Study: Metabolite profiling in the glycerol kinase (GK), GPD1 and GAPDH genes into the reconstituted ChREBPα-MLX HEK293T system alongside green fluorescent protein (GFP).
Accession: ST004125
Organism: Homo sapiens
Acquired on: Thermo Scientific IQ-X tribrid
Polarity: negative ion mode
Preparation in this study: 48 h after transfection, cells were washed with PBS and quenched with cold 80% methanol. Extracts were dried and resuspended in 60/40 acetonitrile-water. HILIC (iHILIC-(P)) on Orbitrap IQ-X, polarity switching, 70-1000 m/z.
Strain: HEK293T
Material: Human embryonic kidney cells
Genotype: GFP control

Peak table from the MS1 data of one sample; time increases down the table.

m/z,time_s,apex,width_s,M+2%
87.045,442,4.3e4,10,-
174.077,442,3.5e4,10,-
152.044,442,2.7e4,9,-
73.791,442,2.6e4,7,-
343.995,442,2.1e4,10,-
391.147,442,1.7e4,9,-
73.792,442,1.6e4,9,-
299.087,443,8.0e4,7,-
283.113,443,6.2e4,7,-
649.303,445,1.3e5,6,-
392.201,445,6.0e4,6,-
131.059,445,5.4e4,9,-
97.028,445,3.7e4,7,-
158.057,445,3.2e4,9,-
297.108,445,2.3e4,6,-
644.267,446,1.7e5,6,-
261.132,446,1.3e5,6,-
775.336,446,1.2e5,6,-
166.039,446,1.1e5,9,-
217.119,446,1.0e5,7,-
376.101,446,8.8e4,7,-
125.001,446,8.0e4,9,-
627.253,446,7.6e4,6,-
409.105,446,6.4e4,6,-
302.101,446,6.4e4,9,-
345.143,446,5.1e4,7,-
411.165,446,5.0e4,7,-
554.210,446,4.3e4,6,-
168.036,446,3.6e4,9,-
324.093,446,3.6e4,6,-
177.040,446,3.5e4,13,-
293.099,446,3.3e4,9,-
277.037,446,3.1e4,6,-
261.064,446,2.2e4,6,-
680.243,446,1.9e4,6,-
114.067,446,1.5e4,6,-
921.218,446,1.5e4,6,-
103.015,446,1.3e4,4,-
91.022,446,1.3e4,31,-
428.109,448,1.4e5,6,-
226.048,448,1.1e5,9,-
381.110,448,9.8e4,7,-
603.158,448,9.2e4,6,-
368.088,448,7.6e4,7,-
145.051,448,6.3e4,13,-
694.248,448,5.7e4,6,-
622.217,448,5.3e4,6,-
152.996,448,5.2e4,9,-
316.116,448,4.9e4,10,-
181.028,448,1.9e4,9,-
213.017,448,1.8e4,10,-
167.011,448,1.6e4,6,-
354.072,448,1.2e4,6,-
820.281,449,7.3e4,6,-
76.519,451,2.0e5,9,-
115.004,451,1.8e5,9,-
403.148,451,1.7e5,7,-
80.965,451,1.4e5,6,-
179.046,451,8.7e4,7,-
257.078,451,6.4e4,9,-
104.035,451,4.9e4,7,-
262.086,451,3.6e4,7,-
135.045,451,3.5e4,39,-
91.040,451,3.1e4,12,-
148.040,451,2.6e4,30,-
167.046,451,2.5e4,6,-
77.970,451,2.1e4,12,-
270.065,451,1.9e4,6,-
346.031,451,1.9e4,6,-
140.046,451,1.8e4,17,-
304.061,451,1.7e4,15,-
231.044,451,1.7e4,7,-
281.248,451,1.4e4,19,-
295.093,451,1.4e4,13,-
76.520,452,1.6e5,9,-
144.067,452,1.6e5,7,-
135.541,452,1.5e5,9,-
129.541,452,1.4e5,9,-
143.046,452,1.3e5,9,-
254.078,452,1.2e5,9,-
328.058,452,9.8e4,13,-
431.091,452,9.3e4,9,-
153.532,452,7.9e4,9,-
402.164,452,7.2e4,6,-
160.007,452,7.0e4,7,-
89.028,452,6.9e4,13,-
153.067,452,6.4e4,7,-
255.233,452,5.2e4,39,-
89.021,452,4.4e4,17,-
197.057,452,3.6e4,9,-
96.977,452,3.2e4,9,-
171.077,452,3.2e4,13,-
110.025,452,3.0e4,29,-
307.498,452,2.6e4,9,-
283.264,452,2.6e4,23,-
84.009,452,2.5e4,12,-
260.088,452,2.5e4,7,-
304.664,452,2.4e4,9,-
166.532,452,2.3e4,7,-
210.088,452,2.3e4,9,-
228.099,452,2.1e4,6,-
130.042,452,2.1e4,13,-
116.900,452,1.9e4,18,-
157.123,452,1.9e4,15,-
141.067,452,1.9e4,6,-
76.770,452,1.8e4,9,-
123.045,452,1.8e4,7,-
75.028,452,1.4e4,12,-
89.027,453,1.3e5,12,-
635.141,453,6.2e4,9,-
100.040,453,4.7e4,15,-
126.056,453,2.6e4,7,-
122.025,453,2.2e4,20,-
83.025,453,2.0e4,17,-
321.087,453,1.7e4,12,-
105.997,453,1.6e4,16,-
203.103,453,1.5e4,7,-
100.004,453,1.4e4,10,-
651.115,455,1.2e5,10,-
146.037,455,9.7e4,12,-
145.055,455,8.7e4,10,-
110.036,455,1.5e4,20,-
147.043,458,2.1e5,7,-
344.032,458,2.1e5,13,-
80.965,458,1.9e5,9,-
315.081,458,1.6e5,7,-
101.072,458,1.3e5,9,-
330.071,458,1.2e5,6,-
125.036,458,1.0e5,10,-
184.002,458,9.5e4,9,-
84.045,458,9.4e4,10,-
222.044,458,8.5e4,7,-
85.004,458,7.9e4,20,-
314.097,458,7.7e4,6,-
204.051,458,7.5e4,9,-
183.018,458,6.9e4,9,-
82.030,458,6.8e4,12,-
187.072,458,6.3e4,9,-
130.062,458,5.2e4,6,-
97.041,458,4.8e4,9,-
115.051,458,4.6e4,10,-
146.514,458,4.6e4,6,-
250.093,458,4.0e4,6,-
611.144,458,3.9e4,9,-
434.123,458,3.8e4,9,-
167.044,458,3.7e4,9,-
329.087,458,3.7e4,7,-
145.580,458,3.6e4,6,-
712.139,458,3.3e4,10,-
118.992,458,3.2e4,13,-
343.126,458,3.0e4,13,-
129.032,458,2.9e4,6,-
105.019,458,2.7e4,13,-
232.059,458,2.5e4,6,-
103.053,458,2.5e4,6,-
99.056,458,2.5e4,9,-
175.061,458,2.4e4,9,-
213.052,458,2.3e4,7,-
239.077,458,2.3e4,9,-
265.082,458,2.3e4,6,-
491.086,458,2.1e4,7,-
116.929,458,1.9e4,6,-
145.525,458,1.8e4,6,-
103.015,458,1.4e4,9,-
118.897,458,1.4e4,28,-
88.004,459,3.9e4,20,-
129.019,459,3.8e4,13,-
168.028,459,3.8e4,12,-
156.066,459,3.2e4,10,-
146.039,461,2.1e5,12,-
121.041,461,1.9e5,4,-
969.184,461,1.5e5,7,-
96.009,461,1.5e5,9,-
808.170,461,9.5e4,6,-
105.002,461,7.6e4,7,-
847.109,461,2.7e4,4,-
687.106,461,2.6e4,4,-
855.141,461,2.6e4,4,-
209.012,461,1.9e4,6,-
137.024,461,1.5e4,4,-
99.045,461,1.2e4,10,-
698.078,462,3.6e4,9,-
177.040,462,3.5e4,7,-
191.056,462,3.3e4,9,-
159.030,462,2.0e4,7,-
73.567,464,4.1e4,9,-
73.568,464,2.6e4,9,-
247.039,464,2.1e4,6,-
793.171,464,1.9e4,7,-
578.009,465,2.2e4,6,-
193.018,465,2.1e4,8,-
558.064,465,1.4e4,8,-
837.150,467,1.1e5,6,-
795.139,467,3.1e4,6,-
412.031,467,1.6e4,6,-
448.168,467,1.6e4,9,-
715.102,467,1.4e4,6,-
114.058,467,1.3e4,15,-
471.105,467,1.2e4,6,-
211.997,468,2.9e4,9,-
196.023,470,2.7e4,8,-
371.071,470,1.5e4,8,-
329.060,470,1.5e4,6,-
387.045,470,1.4e4,8,-
468.129,471,1.7e5,8,-
175.038,471,1.0e5,9,-
71.014,471,9.8e4,6,-
89.027,471,5.4e4,18,-
96.993,471,4.3e4,9,-
72.009,471,4.1e4,8,-
154.012,471,2.8e4,8,-
87.045,471,2.7e4,9,-
70.030,471,2.6e4,9,-
100.986,471,2.6e4,6,-
89.021,471,2.2e4,9,-
89.037,471,2.1e4,6,-
173.434,471,1.8e4,11,-
174.650,471,1.7e4,12,-
169.986,471,1.7e4,9,-
357.178,471,1.2e4,9,-
131.035,473,1.0e5,9,106
580.121,473,2.3e4,6,-
213.017,473,1.8e4,9,-
321.130,474,2.0e5,8,-
102.020,474,1.4e5,9,-
173.009,474,7.0e4,6,-
243.098,474,6.0e4,8,-
308.099,474,5.2e4,8,-
111.009,474,4.3e4,8,-
197.012,474,1.7e4,6,-
134.895,474,1.7e4,6,-
412.534,474,1.5e4,6,-
75.022,474,1.2e4,6,-
249.985,476,1.1e5,6,-
247.093,476,5.3e4,8,-
188.056,476,4.6e4,8,-
90.986,476,4.5e4,6,-
144.067,476,4.3e4,8,-
162.041,476,3.7e4,8,-
144.030,476,3.2e4,9,-
165.019,476,3.2e4,17,-
84.045,476,2.9e4,12,-
86.025,476,2.6e4,14,-
200.056,476,2.4e4,9,-
112.046,476,1.8e4,6,-
163.007,476,1.7e4,6,-
463.096,476,1.6e4,6,-
254.698,476,1.6e4,9,-
215.067,476,1.3e4,8,-
146.028,477,8.0e4,8,-
177.040,477,6.7e4,11,-
192.014,477,3.6e4,9,-
217.083,477,3.3e4,9,-
157.014,477,3.2e4,8,-
113.038,477,1.7e4,8,-
450.173,479,2.6e4,11,-
437.961,479,2.5e4,9,-
474.083,479,1.7e4,6,-
243.027,480,1.0e5,9,-
337.093,480,4.5e4,9,-
229.029,480,3.9e4,9,-
343.091,480,2.9e4,8,-
214.059,480,1.4e4,6,-
141.049,480,1.3e4,9,-
373.084,480,1.2e4,8,-
397.114,482,1.8e5,8,-
731.256,482,1.8e5,8,-
218.035,482,1.8e5,9,34
445.091,482,1.1e5,8,-
763.246,482,1.1e5,6,-
228.064,482,1.0e5,8,-
242.080,482,1.0e5,8,-
272.090,482,7.7e4,8,-
591.196,482,5.6e4,8,-
914.322,482,5.2e4,6,-
257.091,482,4.4e4,9,-
946.311,482,4.0e4,6,-
612.170,482,3.4e4,6,-
200.069,482,3.4e4,11,-
140.012,482,3.2e4,6,-
118.952,482,2.8e4,12,-
134.925,482,2.5e4,15,-
138.980,482,2.4e4,9,-
584.167,482,2.2e4,8,-
608.211,482,2.2e4,9,-
774.262,482,2.1e4,6,-
229.059,482,2.0e4,9,-
365.125,482,1.9e4,8,-
271.106,482,1.9e4,8,-
123.993,482,1.8e4,8,-
580.180,482,1.7e4,6,-
167.035,482,1.6e4,8,-
152.996,482,1.6e4,12,-
795.236,482,1.6e4,6,-
489.117,482,1.5e4,8,-
767.233,482,1.4e4,6,-
429.104,482,1.3e4,6,-
278.047,482,1.2e4,8,-
103.004,483,1.9e5,9,-
233.078,483,1.2e5,6,-
306.051,483,8.8e4,8,-
191.020,483,6.5e4,17,-
229.083,483,3.0e4,12,-
269.089,483,2.9e4,8,-
288.084,483,2.3e4,6,-
226.048,483,2.1e4,9,-
184.038,483,1.7e4,9,-
351.109,483,1.3e4,8,-
209.069,483,1.2e4,8,-
307.114,485,1.4e5,8,-
720.204,485,1.2e5,6,-
386.062,485,9.6e4,6,-
537.138,485,6.4e4,8,-
300.049,485,6.3e4,9,-
569.128,485,3.7e4,6,-
903.269,485,2.9e4,6,-
752.193,485,2.4e4,6,-
526.086,486,1.1e5,8,-
709.151,486,5.6e4,6,-
170.998,486,4.9e4,8,-
192.988,486,4.7e4,8,-
171.013,486,3.4e4,6,-
479.128,486,3.4e4,8,-
171.017,486,2.5e4,9,-
892.217,486,2.1e4,6,-
272.955,486,1.3e4,5,-
73.029,488,4.9e4,14,-
225.099,488,3.6e4,11,-
208.962,488,2.9e4,8,-
359.168,488,2.9e4,9,-
197.003,488,2.8e4,8,-
698.099,488,2.7e4,6,-
351.006,488,2.5e4,6,-
212.963,488,2.4e4,8,-
205.035,488,2.3e4,11,-
478.090,488,2.1e4,8,-
248.984,488,1.7e4,8,-
274.980,488,1.4e4,8,-
468.129,489,1.7e5,8,-
319.043,489,9.3e4,6,-
253.050,489,6.6e4,8,-
327.029,489,6.4e4,6,-
302.056,489,4.1e4,5,-
99.009,489,2.5e4,18,-
270.931,489,2.0e4,6,-
640.142,489,1.9e4,6,-
173.540,489,1.7e4,8,-
256.970,489,1.4e4,8,-
193.035,489,1.4e4,20,-
303.053,491,2.0e5,5,-
317.028,491,6.6e4,8,-
133.014,491,4.7e4,6,-
103.040,491,2.4e4,11,-
335.079,491,2.4e4,6,-
495.042,491,1.6e4,6,-
323.028,493,1.5e5,8,-
174.088,493,1.2e5,8,-
131.083,493,1.2e5,8,-
85.029,493,3.1e4,14,-
341.004,494,9.7e4,11,-
259.022,494,8.8e4,8,-
194.997,494,6.8e4,9,-
171.041,494,5.1e4,8,-
145.021,494,3.1e4,8,-
401.015,494,3.0e4,9,-
274.104,494,2.8e4,9,-
558.064,494,2.5e4,8,-
185.057,494,2.5e4,9,-
493.026,494,1.8e4,5,-
315.012,496,1.6e5,6,-
116.960,496,6.1e4,25,-
203.067,496,4.4e4,9,-
101.026,496,3.4e4,8,-
112.986,497,1.6e5,46,-
789.139,497,1.1e5,8,-
398.955,497,9.6e4,6,-
80.965,497,9.2e4,22,-
200.986,497,8.1e4,6,-
248.973,497,6.4e4,47,-
380.945,497,6.0e4,6,-
268.916,497,5.1e4,6,-
265.148,497,5.0e4,9,-
246.968,497,4.7e4,6,-
91.030,497,4.0e4,22,-
96.966,497,3.9e4,18,-
75.009,497,3.4e4,23,-
124.040,497,2.8e4,22,-
360.016,497,2.7e4,9,-
174.947,497,2.7e4,9,-
435.145,497,2.7e4,6,-
172.958,497,2.5e4,12,-
84.009,497,2.4e4,11,-
228.957,497,2.2e4,5,-
87.045,497,2.0e4,14,-
352.056,497,1.8e4,6,-
91.040,497,1.7e4,25,-
96.965,497,1.6e4,11,-
96.960,497,1.3e4,11,-
136.991,497,1.2e4,8,-
295.807,497,1.2e4,12,-
